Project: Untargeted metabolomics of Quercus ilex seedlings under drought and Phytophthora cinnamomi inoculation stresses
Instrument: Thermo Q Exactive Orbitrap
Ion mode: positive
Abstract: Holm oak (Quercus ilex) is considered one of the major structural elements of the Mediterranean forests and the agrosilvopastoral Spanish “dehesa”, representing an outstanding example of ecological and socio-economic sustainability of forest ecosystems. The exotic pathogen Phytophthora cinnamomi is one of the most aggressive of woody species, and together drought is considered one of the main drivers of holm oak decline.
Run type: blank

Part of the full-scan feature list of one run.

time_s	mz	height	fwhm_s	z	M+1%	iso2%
572	167.031	3.3e5	137	-	-	-
572	683.318	1.4e6	3	1	49	-
572	192.979	2.6e5	60	-	-	-
572	143.070	2.4e5	6	-	-	-
573	294.888	2.4e5	20	-	-	-
573	337.235	1.6e6	2	-	-	-
573	297.241	3.7e5	4	-	-	-
573	315.157	3.6e5	2	-	-	-
573	332.280	2.6e5	1	-	-	-
573	259.190	1.3e6	3	1	20	-
573	243.135	3.8e5	3	-	-	-
573	303.697	3.7e5	3	-	-	-
573	143.035	3.1e5	4	-	-	-
573	217.143	3.1e5	3	-	-	-
573	413.110	3.0e5	3	-	-	-
574	347.133	1.3e6	3	-	-	-
574	381.084	1.1e6	3	-	-	-
574	298.132	9.9e5	2	-	-	-
574	379.083	9.8e5	3	-	-	-
574	479.260	9.6e5	3	1	34	-
574	387.077	6.8e5	3	-	-	-
574	195.065	6.5e5	4	-	-	-
574	302.126	6.3e5	3	-	-	-
574	559.323	6.0e5	2	1	46	-
574	410.102	5.3e5	3	-	-	-
574	366.227	4.1e5	3	-	-	-
574	298.619	4.1e5	3	-	-	-
574	380.162	3.5e5	2	-	-	-
574	207.138	3.0e5	63	-	-	-
574	146.974	2.5e5	22	-	-	-
574	93.054	1.3e6	209	-	-	-
574	75.284	1.2e6	3	-	-	-
574	588.387	1.0e6	2	1	35	-
574	437.115	9.1e5	3	1	18	-
574	237.111	6.0e5	3	-	-	-
574	354.226	5.3e5	3	-	-	-
574	595.265	4.7e5	2	-	-	-
574	431.099	4.5e5	3	-	-	-
574	381.121	3.8e5	3	-	-	-
574	347.196	3.2e5	2	-	-	-
574	385.292	2.9e5	8	-	-	-
574	421.099	2.6e5	3	-	-	-
574	407.204	2.0e5	3	-	-	-
574	75.535	1.9e5	2	-	-	-
574	288.253	1.4e6	3	1	18	-
574	379.160	7.6e5	3	-	-	-
574	352.248	6.6e5	3	-	-	-
574	340.211	4.7e5	4	-	-	-
574	138.989	3.3e5	168	-	-	-
574	322.201	3.1e5	3	-	-	-
574	389.074	3.0e5	2	-	-	-
574	285.167	2.8e5	3	-	-	-
574	415.082	2.7e5	2	-	-	-
574	391.073	2.3e5	1	-	-	-
574	372.205	2.2e5	1	-	-	-
574	109.064	2.1e5	3	-	-	-
574	143.070	2.0e5	7	-	-	-
575	383.079	3.8e5	3	-	-	-
575	204.588	2.9e5	2	-	-	-
575	348.135	2.8e5	2	-	-	-
575	362.875	2.4e5	6	-	-	-
575	225.091	7.2e5	3	-	-	-
575	89.961	3.5e5	178	-	-	-
575	195.583	2.3e5	3	-	-	-
575	136.931	2.1e5	3	-	-	-
575	251.162	1.9e5	2	-	-	-
575	217.156	8.1e5	3	-	-	-
575	177.163	5.3e5	3	-	-	-
575	248.937	3.5e5	184	-	-	-
575	98.961	3.2e5	3	-	-	-
575	177.992	2.1e5	6	-	-	-
575	153.127	2.1e5	12	-	-	-
576	116.982	8.5e5	10	-	-	-
576	127.034	2.6e5	11	-	-	-
576	71.988	2.1e5	4	-	-	-
576	339.250	6.3e5	2	-	-	-
576	195.174	4.9e5	4	-	-	-
576	182.985	2.0e5	5	-	-	-
576	116.990	8.3e5	28	-	-	-
576	119.982	3.8e5	4	-	-	-
576	115.039	2.4e5	5	-	-	-
576	133.040	2.1e5	6	-	-	-
577	167.982	2.4e5	85	-	-	-
577	85.065	1.9e5	4	-	-	-
577	298.915	2.1e5	4	-	-	-
577	307.143	5.2e5	3	-	-	-
577	266.208	3.0e5	2	-	-	-
577	128.070	2.2e5	2	-	-	-
577	235.010	2.0e5	20	-	-	-
577	109.064	1.9e5	3	-	-	-
578	225.182	3.7e5	3	-	-	-
578	227.200	2.0e5	9	-	-	-
578	361.222	4.5e5	3	-	-	-
578	315.195	4.2e5	2	-	-	-
578	337.177	3.6e5	3	-	-	-
578	295.167	6.8e5	2	-	-	-
578	609.282	5.6e5	2	1	46	-
578	273.185	4.5e5	3	-	-	-
578	135.080	3.1e5	3	-	-	-
578	367.245	2.5e5	8	-	-	-
578	177.091	2.3e5	11	-	-	-
578	344.185	2.2e5	4	-	-	-
578	399.178	2.1e5	2	-	-	-
579	305.208	2.1e5	6	-	-	-
579	284.153	3.0e5	2	-	-	-
579	320.256	2.6e5	2	-	-	-
579	181.001	2.1e5	10	-	-	-
579	223.130	2.0e5	10	-	-	-
579	293.172	5.8e5	3	-	-	-
580	281.054	2.6e5	130	-	-	-
580	161.986	2.1e5	6	-	-	-
580	346.957	2.0e5	8	-	-	-
580	223.166	2.2e5	19	-	-	-
580	300.193	2.1e5	2	-	-	-
580	293.208	1.6e6	3	1	15	-
580	285.242	7.1e5	3	-	-	-
580	283.224	2.0e5	6	-	-	-
581	271.226	4.1e5	3	-	-	-
581	237.182	2.1e5	17	-	-	-
581	147.101	2.2e5	13	-	-	-
582	573.358	2.7e5	3	-	-	-
582	210.006	2.5e5	120	-	-	-
582	381.261	2.0e5	2	-	-	-
582	167.049	2.0e5	18	-	-	-
582	157.047	1.9e5	9	-	-	-
582	301.155	3.2e5	5	-	-	-
582	207.174	2.4e5	4	-	-	-
582	233.147	2.1e5	10	-	-	-
582	116.982	7.7e5	6	-	-	-
583	143.036	4.0e5	12	-	-	-
583	113.000	1.9e5	6	-	-	-
583	212.143	3.7e5	2	-	-	-
583	343.131	3.1e5	4	-	-	-
583	197.042	2.4e5	9	-	-	-
583	209.078	2.2e5	4	-	-	-
583	421.232	2.2e5	2	-	-	-
583	149.007	8.7e5	20	-	-	-
583	147.084	2.0e5	5	-	-	-
583	271.151	2.0e5	6	-	-	-
584	326.378	1.1e6	3	1	28	-
584	116.982	9.0e5	6	-	-	-
584	164.001	2.9e5	113	-	-	-
584	156.042	2.2e5	26	-	-	-
584	98.961	2.8e5	5	-	-	-
584	217.032	1.9e5	3	-	-	-
585	535.245	5.4e5	2	1	38	-
585	483.271	2.4e5	2	-	-	-
585	241.216	2.3e5	4	-	-	-
585	235.166	1.4e6	2	-	-	-
585	365.352	4.8e5	3	-	-	-
585	213.185	3.1e5	3	-	-	-
585	109.064	2.0e5	4	-	-	-
585	125.096	1.9e5	18	-	-	-
585	119.982	3.2e5	10	-	-	-
585	74.068	2.2e5	11	-	-	-
585	192.979	2.1e5	26	-	-	-
585	138.055	1.9e5	11	-	-	-
586	225.182	5.9e5	2	-	-	-
586	152.008	4.0e5	6	-	-	-
586	206.045	2.4e5	4	-	-	-
586	223.094	2.1e5	11	-	-	-
586	231.084	2.1e5	18	-	-	-
586	201.037	2.1e5	12	-	-	-
586	151.111	2.1e5	16	-	-	-
586	193.131	2.0e5	12	-	-	-
586	178.983	2.0e5	9	-	-	-
586	309.240	1.9e5	6	-	-	-
586	339.250	4.1e5	3	-	-	-
586	377.266	8.6e5	4	1	19	-
586	128.070	2.0e5	13	-	-	-
587	345.239	4.0e5	4	-	-	-
587	165.988	3.1e5	85	-	-	-
587	152.008	3.0e5	1	-	-	-
587	116.991	3.0e5	4	-	-	-
587	133.029	2.2e5	13	-	-	-
587	430.862	2.0e5	11	-	-	-
587	116.982	8.5e5	5	-	-	-
587	560.871	2.1e5	10	-	-	-
587	171.138	3.5e5	4	-	-	-
587	320.256	3.3e5	3	-	-	-
587	389.111	3.0e5	3	-	-	-
587	297.082	2.3e5	3	-	-	-
587	111.080	2.0e5	11	-	-	-
588	411.093	1.2e6	3	1	33	-
588	573.339	1.0e6	2	1	34	-
588	310.237	7.5e5	2	-	-	-
588	304.248	5.3e5	2	-	-	-
588	302.232	4.7e5	2	-	-	-
588	255.232	4.2e5	4	-	-	-
588	143.036	3.8e5	3	-	-	-
588	107.049	2.4e5	3	-	-	-
588	357.158	1.4e6	2	1	19	-
588	139.112	8.9e5	2	-	-	-
588	121.101	5.3e5	3	-	-	-
588	363.175	5.2e5	2	-	-	-
588	217.143	4.1e5	3	-	-	-
588	162.907	3.9e5	140	-	-	-
588	318.263	3.7e5	2	-	-	-
588	567.386	3.6e5	2	-	-	-
588	131.995	2.6e5	130	-	-	-
588	259.190	2.2e5	2	-	-	-
588	255.193	4.5e5	4	-	-	-
588	361.271	2.3e5	2	-	-	-
588	331.167	2.2e5	2	-	-	-
589	268.082	9.9e5	2	-	-	-
589	305.131	3.3e5	2	-	-	-
589	163.075	2.0e5	4	-	-	-
589	115.038	2.0e5	8	-	-	-
589	291.193	1.9e5	3	-	-	-
589	349.234	3.3e5	10	-	-	-
589	203.183	2.1e5	19	-	-	-
589	152.969	1.9e5	3	-	-	-
589	283.149	2.0e5	3	-	-	-
590	253.214	2.1e5	12	-	-	-
590	107.070	2.6e5	33	-	-	-
590	203.113	2.0e5	9	-	-	-
590	171.026	2.4e5	41	-	-	-
590	163.060	2.0e5	20	-	-	-
591	116.981	9.3e5	14	-	-	-
591	119.982	2.4e5	4	-	-	-
591	367.245	1.9e5	3	-	-	-
591	270.315	2.7e5	2	-	-	-
591	304.248	1.0e6	2	-	-	-
591	111.117	9.8e5	3	-	-	-
591	371.240	4.7e5	2	-	-	-
591	325.177	4.1e5	2	-	-	-
591	151.096	2.5e5	3	-	-	-
591	371.173	2.0e5	1	-	-	-
591	149.034	2.0e5	3	-	-	-
592	209.190	2.1e5	4	-	-	-
592	225.182	3.9e5	2	-	-	-
592	251.198	3.8e5	14	-	-	-
592	291.253	3.2e5	2	-	-	-
592	227.200	3.0e5	7	-	-	-
592	249.182	6.6e5	5	-	-	-
592	291.229	3.2e5	16	-	-	-
592	271.226	2.2e5	4	-	-	-
593	293.174	7.4e5	3	-	-	-
593	393.261	3.1e5	8	-	-	-
593	308.279	2.9e5	2	-	-	-
593	143.068	2.3e5	15	-	-	-
593	256.299	2.7e5	2	-	-	-
593	357.261	1.7e6	2	1	18	11
593	351.250	3.8e5	23	-	-	-
593	352.305	3.1e5	2	-	-	-
593	335.278	3.2e5	1	-	-	-
593	116.948	2.2e5	12	-	-	-
593	701.284	2.2e5	1	-	-	-
594	355.368	9.4e5	3	1	25	-
594	279.230	4.6e5	12	-	-	-
594	396.331	3.4e5	2	-	-	-
594	168.008	1.9e5	5	-	-	-
594	242.284	1.8e6	3	1	18	-
594	401.287	1.3e6	2	1	18	-
594	427.302	4.0e5	3	-	-	-
594	174.029	3.0e5	43	-	-	-
594	251.125	2.0e5	8	-	-	-
594	297.203	1.7e6	2	1	14	-
595	269.208	1.7e6	3	1	16	-
595	346.957	2.1e5	14	-	-	-
595	164.128	2.0e5	3	-	-	-
595	287.221	1.2e6	2	-	-	-
595	445.313	7.9e5	2	1	26	-
595	395.276	5.6e5	4	-	-	-
595	266.248	3.6e5	2	-	-	-
595	247.226	2.7e5	2	-	-	-
595	331.209	2.1e5	3	-	-	-
595	325.177	1.9e5	1	-	-	-
595	440.357	3.5e5	2	-	-	-
595	161.986	2.1e5	21	-	-	-
596	489.339	6.3e5	2	-	-	-
596	317.208	5.4e5	3	-	-	-
596	441.188	2.8e5	2	-	-	-
596	403.232	7.8e5	3	-	-	-
596	305.208	4.4e5	8	-	-	-
596	528.410	2.3e5	2	-	-	-
596	193.083	2.3e5	15	-	-	-
596	533.365	4.0e5	2	-	-	-
596	400.341	3.8e5	2	-	-	-
596	484.384	3.6e5	2	-	-	-
596	458.347	3.4e5	2	-	-	-
596	323.198	2.2e5	2	-	-	-
596	270.910	2.0e5	16	-	-	-
597	301.163	3.5e5	2	-	-	-
597	281.246	3.3e5	27	-	-	-
597	293.151	2.0e5	2	-	-	-
597	310.200	2.5e5	10	-	-	-
598	263.198	5.9e5	4	-	-	-
598	361.234	4.5e5	4	-	-	-
598	393.261	2.5e5	2	-	-	-
598	241.216	2.3e5	2	-	-	-
598	155.106	2.1e5	7	-	-	-
598	393.308	1.5e6	2	1	20	-
598	397.292	1.1e6	2	-	-	-
598	371.326	1.1e6	2	1	18	-
598	405.261	5.0e5	3	-	-	-
598	119.982	2.7e5	4	-	-	-
598	178.984	2.4e5	3	-	-	-
598	234.958	2.3e5	23	-	-	-
598	133.973	2.3e5	45	-	-	-
598	335.255	2.2e5	9	-	-	-
598	163.060	2.1e5	4	-	-	-
598	367.245	2.0e5	6	-	-	-
598	171.138	2.0e5	15	-	-	-
598	353.266	1.9e6	3	1	21	-
598	265.213	2.3e5	4	-	-	-
598	327.250	2.0e5	2	-	-	-
599	311.126	1.1e6	3	-	-	-
599	339.250	4.0e5	15	-	-	-
599	392.313	3.9e5	4	-	-	-
599	141.091	2.6e5	26	-	-	-
599	298.915	2.2e5	10	-	-	-
599	367.368	7.8e5	5	-	-	-
599	198.097	2.1e5	11	-	-	-
599	237.074	2.0e5	30	-	-	-
600	449.287	4.6e5	3	-	-	-
600	323.219	2.2e5	5	-	-	-
600	143.069	2.0e5	7	-	-	-
600	394.329	1.7e6	2	1	24	-
600	493.313	5.0e5	2	-	-	-
600	322.271	3.9e5	3	-	-	-
600	323.255	2.3e5	13	-	-	-
600	262.916	2.2e5	11	-	-	-
600	372.347	2.0e5	1	-	-	-
600	116.990	8.3e5	18	-	-	-
600	607.245	7.8e5	5	1	44	-
600	537.339	4.1e5	3	-	-	-
600	428.373	3.3e5	2	-	-	-
600	133.039	2.3e5	14	-	-	-
600	377.302	5.1e5	4	-	-	-
600	280.224	4.5e5	2	-	-	-
600	581.365	2.9e5	3	-	-	-
601	116.982	9.3e5	13	-	-	-
601	625.392	2.4e5	2	-	-	-
601	161.981	2.1e5	2	-	-	-
601	177.091	2.1e5	20	-	-	-
601	325.235	2.3e5	7	-	-	-
602	341.208	3.0e5	2	-	-	-
602	179.000	2.0e5	14	-	-	-
602	223.130	2.0e5	16	-	-	-
602	141.090	1.9e5	1	-	-	-
602	109.063	1.9e5	4	-	-	-
602	593.277	7.3e5	4	-	-	-
602	569.289	6.6e5	5	1	38	-
602	293.245	3.1e5	13	-	-	-
602	213.073	2.0e5	11	-	-	-
602	357.299	5.5e5	2	-	-	-
602	653.241	3.8e5	4	-	-	-
603	320.256	1.3e6	2	1	20	-
603	586.316	7.5e5	4	1	47	-
603	274.159	3.8e5	3	-	-	-
603	180.086	2.2e5	12	-	-	-
603	375.310	1.9e5	1	-	-	-
603	149.007	8.9e5	13	-	-	-
603	357.146	5.1e5	5	-	-	-
603	386.377	2.1e5	3	-	-	-
603	89.115	2.0e5	7	-	-	-
604	249.182	1.9e6	2	1	20	-
604	725.365	1.4e6	2	1	43	-
604	322.271	4.2e5	2	-	-	-
604	227.200	3.8e5	2	-	-	-
604	440.409	2.8e5	2	-	-	-
604	192.979	2.3e5	8	-	-	-
604	329.172	6.2e5	4	-	-	-
604	319.224	8.8e5	4	-	-	-
604	279.193	3.4e5	5	-	-	-
604	392.313	3.2e5	6	-	-	-
604	109.064	2.2e5	3	-	-	-
604	207.138	2.1e5	13	-	-	-
605	119.982	3.1e5	5	-	-	-
605	218.994	2.5e5	100	-	-	-
605	572.451	2.3e5	2	-	-	-
605	267.193	4.8e5	5	-	-	-
605	235.169	2.4e5	20	-	-	-
605	251.125	2.4e5	11	-	-	-
605	143.950	2.3e5	12	-	-	-
605	346.957	2.3e5	7	-	-	-
605	138.091	2.0e5	10	-	-	-
605	298.915	2.0e5	6	-	-	-
606	416.373	2.3e5	2	-	-	-
606	193.083	2.3e5	10	-	-	-
606	228.232	6.6e5	2	-	-	-
606	371.276	3.9e5	3	-	-	-
606	267.120	2.4e5	9	-	-	-
606	250.214	4.2e5	2	-	-	-
606	246.989	2.0e5	3	-	-	-
606	267.156	1.9e5	19	-	-	-
607	415.302	3.6e5	4	-	-	-
607	374.378	3.2e5	2	-	-	-
607	165.987	2.4e5	4	-	-	-
607	141.090	2.1e5	4	-	-	-
607	459.328	2.6e5	4	-	-	-
607	285.242	4.2e5	4	-	-	-
608	307.224	1.3e6	4	1	24	-
608	353.266	1.2e6	3	1	20	-
608	116.990	8.2e5	11	-	-	-
608	139.073	1.9e5	5	-	-	-
608	116.982	9.2e5	14	-	-	-
608	287.221	3.0e5	1	-	-	-
608	203.058	2.4e5	4	-	-	-
